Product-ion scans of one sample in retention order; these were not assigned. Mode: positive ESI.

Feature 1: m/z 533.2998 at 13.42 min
171.092 [8] / 352.286 [4] / 429.291 [34] / 430.294 [13] / 471.302 [6] / 473.282 [4] / 491.292 [3] / 533.302 [100]

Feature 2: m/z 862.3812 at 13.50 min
132.102 [4] / 184.072 [3] / 309.159 [3] / 381.125 [4] / 401.109 [21] / 402.113 [4] / 402.259 [4] / 403.107 [20] / 404.110 [4] / 422.243 [100] / 423.247 [25] / 424.241 [30] / 425.242 [7] / 461.129 [26] / 462.132 [6] / 463.128 [24] / 464.131 [5] / 862.384 [4]

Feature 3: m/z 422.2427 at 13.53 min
91.054 [6] / 95.085 [7] / 105.069 [6] / 107.048 [5] / 107.085 [7] / 109.101 [6] / 119.085 [5] / 121.101 [6] / 123.115 [6] / 134.096 [4] / 147.116 [5] / 388.283 [7] / 422.242 [100]

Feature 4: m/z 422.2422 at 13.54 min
95.085 [6] / 105.069 [4] / 107.085 [6] / 109.100 [4] / 113.059 [5] / 119.085 [4] / 133.101 [4] / 388.285 [5] / 422.242 [100]

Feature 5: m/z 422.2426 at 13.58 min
81.070 [4] / 95.086 [6] / 107.085 [8] / 109.101 [5] / 113.059 [13] / 119.086 [4] / 123.116 [7] / 133.100 [4] / 147.117 [4] / 250.252 [5] / 362.306 [9] / 422.244 [100]

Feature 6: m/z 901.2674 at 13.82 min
123.116 [6] / 379.127 [3] / 381.125 [14] / 382.129 [4] / 401.109 [74] / 402.112 [16] / 403.107 [67] / 404.110 [13] / 461.130 [100] / 462.134 [25] / 463.128 [94] / 464.131 [20]

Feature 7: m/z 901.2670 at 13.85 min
123.117 [5] / 381.125 [14] / 382.128 [4] / 401.108 [69] / 402.112 [15] / 403.106 [64] / 404.110 [12] / 461.129 [100] / 462.133 [23] / 463.128 [94] / 464.131 [20]

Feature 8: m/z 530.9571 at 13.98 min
86.005 [4] / 143.025 [26] / 144.032 [8] / 145.022 [5] / 146.975 [3] / 171.020 [9] / 179.002 [55] / 180.004 [4] / 180.999 [24] / 201.995 [12] / 203.992 [10] / 206.997 [44] / 208.994 [20] / 242.974 [100] / 243.977 [8] / 244.971 [75] / 245.973 [5] / 246.968 [16] / 286.993 [29] / 288.991 [26] / 290.989 [6] / 528.960 [5] / 530.956 [12]

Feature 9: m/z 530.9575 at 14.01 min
86.006 [6] / 143.026 [28] / 144.032 [7] / 145.023 [6] / 171.021 [7] / 179.002 [43] / 181.000 [25] / 201.995 [13] / 203.991 [12] / 206.997 [42] / 208.001 [4] / 208.994 [20] / 242.974 [100] / 243.977 [11] / 244.971 [71] / 245.974 [6] / 246.969 [13] / 286.993 [30] / 288.990 [29] / 290.988 [7] / 528.961 [4] / 529.278 [7] / 530.958 [13]

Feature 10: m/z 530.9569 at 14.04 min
86.006 [6] / 143.025 [28] / 144.032 [5] / 145.022 [5] / 171.020 [11] / 179.002 [51] / 180.005 [5] / 180.999 [29] / 201.995 [13] / 203.992 [17] / 206.997 [44] / 208.995 [22] / 242.973 [100] / 243.977 [9] / 244.971 [87] / 245.974 [5] / 246.968 [12] / 286.993 [30] / 288.990 [26] / 290.987 [7] / 529.277 [5] / 530.959 [10]

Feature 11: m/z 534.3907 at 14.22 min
95.086 [4] / 134.095 [4] / 156.042 [5] / 179.002 [4] / 180.101 [5] / 180.998 [5] / 208.994 [4] / 212.068 [4] / 244.971 [11] / 246.968 [5] / 326.268 [7] / 362.378 [6] / 488.338 [4] / 515.245 [7] / 534.391 [100]

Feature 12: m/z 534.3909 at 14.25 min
95.086 [5] / 123.117 [4] / 134.096 [6] / 156.042 [4] / 180.102 [7] / 180.999 [4] / 208.995 [4] / 212.069 [4] / 244.971 [8] / 326.267 [5] / 362.377 [6] / 488.338 [6] / 515.246 [9] / 534.393 [100]

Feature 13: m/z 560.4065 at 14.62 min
558.253 [5] / 560.407 [100]

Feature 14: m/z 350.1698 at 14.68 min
79.054 [3] / 81.070 [2] / 91.054 [3] / 93.070 [2] / 95.086 [4] / 97.010 [3] / 105.069 [3] / 107.085 [3] / 111.026 [2] / 117.070 [4] / 121.101 [2] / 123.080 [5] / 124.020 [3] / 126.037 [7] / 127.045 [2] / 138.036 [3] / 139.044 [2] / 151.045 [4] / 152.051 [3] / 153.060 [2] / 164.052 [4] / 165.061 [3] / 166.067 [3] / 167.075 [3] / 178.068 [5] / 179.142 [3] / 180.083 [2] / 192.084 [4] / 204.083 [2] / 205.092 [2] / 206.099 [3] / 220.115 [3] / 234.131 [5] / 314.193 [5] / 348.262 [2] / 350.170 [100]

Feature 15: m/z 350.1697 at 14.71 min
91.054 [3] / 95.086 [4] / 97.010 [3] / 105.070 [3] / 107.085 [3] / 117.069 [4] / 119.086 [3] / 123.080 [6] / 124.021 [3] / 126.037 [6] / 127.043 [3] / 138.037 [4] / 139.045 [3] / 140.053 [3] / 151.045 [3] / 152.053 [4] / 164.053 [4] / 165.061 [2] / 166.068 [4] / 167.075 [3] / 178.069 [4] / 179.143 [3] / 192.083 [4] / 220.115 [3] / 234.131 [5] / 314.194 [6] / 348.214 [3] / 348.261 [3] / 350.170 [100]

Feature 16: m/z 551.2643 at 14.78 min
119.085 [11] / 191.179 [15] / 477.264 [7] / 508.362 [6] / 515.243 [13] / 516.247 [6] / 533.254 [10] / 548.412 [8] / 549.251 [14] / 551.265 [100]

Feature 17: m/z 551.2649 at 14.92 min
119.085 [5] / 477.264 [5] / 515.244 [12] / 516.245 [5] / 533.255 [8] / 548.406 [12] / 549.248 [15] / 549.412 [5] / 551.265 [100]

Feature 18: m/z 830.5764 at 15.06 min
95.049 [4] / 184.073 [9] / 193.194 [7] / 269.226 [3] / 287.236 [100] / 288.240 [21] / 304.263 [55] / 305.267 [11] / 424.305 [53] / 425.308 [15] / 429.261 [72] / 430.264 [16]

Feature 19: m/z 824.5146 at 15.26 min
124.999 [3] / 184.073 [100] / 185.076 [7] / 287.236 [7] / 304.263 [4] / 424.305 [4] / 429.262 [14] / 430.265 [4] / 450.297 [5] / 648.484 [23] / 649.487 [10] / 822.600 [12] / 824.517 [47]

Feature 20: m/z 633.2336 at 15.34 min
487.213 [5] / 497.197 [18] / 498.205 [30] / 499.206 [9] / 501.230 [8] / 502.235 [14] / 546.226 [36] / 547.230 [14] / 633.234 [100]

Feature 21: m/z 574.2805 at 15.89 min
316.209 [13] / 317.213 [4] / 500.253 [6] / 514.261 [5] / 515.268 [12] / 516.271 [5] / 542.256 [5] / 574.281 [100]

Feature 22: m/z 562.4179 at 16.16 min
119.086 [19] / 157.101 [21] / 475.248 [18] / 476.255 [22] / 477.226 [17] / 477.263 [24] / 503.244 [24] / 504.251 [17] / 505.257 [19] / 513.228 [18] / 515.243 [30] / 536.244 [21] / 537.285 [21] / 545.254 [22] / 547.269 [57] / 550.260 [16] / 562.422 [100]

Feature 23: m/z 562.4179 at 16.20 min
477.259 [23] / 505.257 [22] / 515.244 [35] / 536.240 [24] / 547.270 [38] / 562.421 [100]

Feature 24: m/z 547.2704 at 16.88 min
473.196 [6] / 476.220 [7] / 484.399 [6] / 487.248 [5] / 504.252 [8] / 516.252 [7] / 517.257 [5] / 544.422 [5] / 545.253 [8] / 547.270 [100]

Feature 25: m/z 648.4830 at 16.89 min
392.242 [6] / 648.483 [100]

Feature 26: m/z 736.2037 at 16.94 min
86.096 [4] / 95.085 [4] / 107.049 [3] / 121.065 [3] / 124.999 [3] / 146.060 [21] / 147.066 [6] / 148.076 [4] / 184.073 [100] / 185.076 [6] / 411.937 [5] / 734.205 [17] / 734.568 [15] / 736.203 [36]

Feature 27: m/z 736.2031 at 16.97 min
95.086 [3] / 107.049 [3] / 121.065 [3] / 124.999 [3] / 146.060 [17] / 147.066 [6] / 148.075 [4] / 168.077 [5] / 184.073 [100] / 185.076 [6] / 411.936 [5] / 734.206 [15] / 734.568 [15] / 736.203 [28]

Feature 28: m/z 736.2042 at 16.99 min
107.085 [3] / 146.060 [16] / 147.067 [5] / 148.075 [4] / 168.079 [4] / 184.073 [100] / 185.076 [7] / 411.937 [4] / 734.205 [15] / 734.569 [16] / 736.204 [26]

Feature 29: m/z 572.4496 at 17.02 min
107.085 [7] / 121.101 [4] / 126.037 [5] / 138.037 [19] / 166.068 [4] / 191.179 [6] / 220.115 [3] / 232.115 [23] / 233.117 [4] / 316.209 [100] / 317.212 [22] / 318.209 [4] / 569.431 [3]

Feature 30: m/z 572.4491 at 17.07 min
95.085 [3] / 107.085 [7] / 121.101 [5] / 126.037 [5] / 138.037 [20] / 166.069 [5] / 191.180 [5] / 220.116 [3] / 232.116 [24] / 233.118 [5] / 316.209 [100] / 317.213 [24] / 318.210 [3]

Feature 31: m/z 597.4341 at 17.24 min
138.037 [7] / 143.031 [46] / 232.116 [9] / 316.209 [43] / 317.213 [8] / 477.392 [6] / 597.434 [100]

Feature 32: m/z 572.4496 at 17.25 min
107.085 [7] / 121.101 [3] / 126.037 [4] / 138.037 [16] / 166.068 [3] / 191.179 [5] / 220.115 [3] / 232.115 [22] / 233.119 [4] / 316.209 [100] / 317.213 [21] / 318.209 [4] / 511.237 [4] / 569.431 [3] / 570.250 [11]

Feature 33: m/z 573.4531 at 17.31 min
107.085 [6] / 126.037 [3] / 138.037 [16] / 166.068 [3] / 191.179 [6] / 220.114 [3] / 232.115 [22] / 233.119 [4] / 316.209 [100] / 317.212 [21] / 318.208 [5] / 570.249 [5] / 571.252 [3]

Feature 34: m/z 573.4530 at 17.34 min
107.085 [7] / 121.101 [3] / 126.037 [4] / 138.037 [17] / 166.068 [4] / 191.179 [5] / 220.115 [3] / 232.115 [23] / 316.209 [100] / 317.212 [22] / 318.207 [5] / 570.249 [5] / 571.253 [3]

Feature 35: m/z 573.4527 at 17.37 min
107.086 [7] / 126.037 [5] / 138.037 [17] / 166.068 [4] / 191.179 [5] / 232.115 [25] / 233.119 [3] / 316.209 [100] / 317.212 [23] / 318.208 [5] / 570.251 [4]

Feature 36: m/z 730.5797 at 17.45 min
86.096 [4] / 104.107 [36] / 124.999 [3] / 132.101 [12] / 168.077 [7] / 184.073 [100] / 185.076 [6] / 236.150 [3] / 446.347 [4] / 728.523 [8] / 730.580 [54]

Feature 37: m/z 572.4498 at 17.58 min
107.085 [9] / 121.101 [3] / 126.036 [5] / 138.037 [18] / 166.068 [5] / 191.179 [6] / 220.115 [3] / 232.115 [27] / 233.119 [4] / 316.208 [100] / 317.212 [20] / 318.206 [5]

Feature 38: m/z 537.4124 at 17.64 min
113.020 [6] / 504.254 [20] / 505.254 [11] / 535.271 [35] / 537.413 [100]

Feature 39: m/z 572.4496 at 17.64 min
107.086 [5] / 126.037 [4] / 138.037 [17] / 166.069 [5] / 191.179 [6] / 232.115 [21] / 233.119 [4] / 316.210 [100] / 317.213 [21] / 318.208 [4]

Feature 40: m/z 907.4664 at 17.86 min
184.073 [29] / 504.251 [18] / 505.255 [5] / 513.227 [8] / 515.244 [100] / 516.246 [38] / 517.250 [8] / 532.247 [8] / 847.442 [7] / 907.463 [29]

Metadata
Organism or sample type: Dendrilla (sponge)
Study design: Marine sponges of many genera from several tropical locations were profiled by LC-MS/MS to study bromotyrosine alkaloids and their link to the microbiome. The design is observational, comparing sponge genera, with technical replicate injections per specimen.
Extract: dichloromethane-methanol (1:1)
Setting: Solomon Islands
Material: frozen sponge tissue
Method: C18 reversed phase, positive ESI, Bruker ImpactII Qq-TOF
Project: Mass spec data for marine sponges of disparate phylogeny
